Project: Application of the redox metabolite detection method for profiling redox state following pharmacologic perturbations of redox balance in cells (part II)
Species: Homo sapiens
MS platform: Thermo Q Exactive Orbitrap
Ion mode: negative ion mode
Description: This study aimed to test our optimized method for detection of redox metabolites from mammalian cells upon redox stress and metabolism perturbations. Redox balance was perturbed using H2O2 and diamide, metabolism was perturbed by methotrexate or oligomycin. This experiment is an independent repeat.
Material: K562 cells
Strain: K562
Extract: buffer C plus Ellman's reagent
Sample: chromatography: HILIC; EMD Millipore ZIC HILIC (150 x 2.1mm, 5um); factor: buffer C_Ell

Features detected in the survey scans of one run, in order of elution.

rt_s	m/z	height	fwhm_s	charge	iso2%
545	493.125	1.7e5	9	-	-
545	115.040	1.7e5	28	-	-
545	448.026	1.7e5	8	-	-
545	663.151	1.6e5	11	1	-
545	210.034	1.5e5	11	-	-
545	475.085	1.2e5	4	-	-
545	254.078	1.2e5	11	-	-
545	336.105	1.2e5	9	-	-
545	576.032	1.1e5	11	1	77
545	314.112	1.1e5	6	-	-
545	385.012	1.1e5	6	-	-
545	558.065	9.8e4	11	-	-
545	151.004	8.8e4	11	-	-
545	523.098	8.7e4	10	-	-
545	82.770	8.3e4	9	-	-
545	269.249	7.1e4	6	-	-
545	146.046	7.0e4	9	-	-
545	384.990	7.0e4	4	-	-
545	399.043	6.3e4	6	-	-
546	639.116	1.1e6	6	1	7
546	337.089	7.4e5	8	1	-
546	499.062	5.7e5	6	1	-
546	615.078	2.3e5	5	1	-
546	698.083	1.8e5	11	1	-
546	239.065	1.2e5	10	-	-
546	282.029	1.1e5	9	-	-
546	517.071	7.6e4	6	-	-
547	319.079	1.1e6	6	1	4
547	363.075	5.5e5	4	-	-
547	313.113	5.3e5	8	-	-
547	808.176	2.8e5	9	-	-
547	994.187	2.8e5	13	-	-
547	73.570	2.7e5	11	-	-
547	121.041	2.0e5	11	-	-
547	73.568	1.9e5	13	-	-
547	287.017	1.9e5	10	-	-
547	276.064	1.9e5	6	-	-
547	395.065	1.4e5	6	-	-
547	241.012	1.3e5	13	-	-
547	305.052	1.1e5	9	-	-
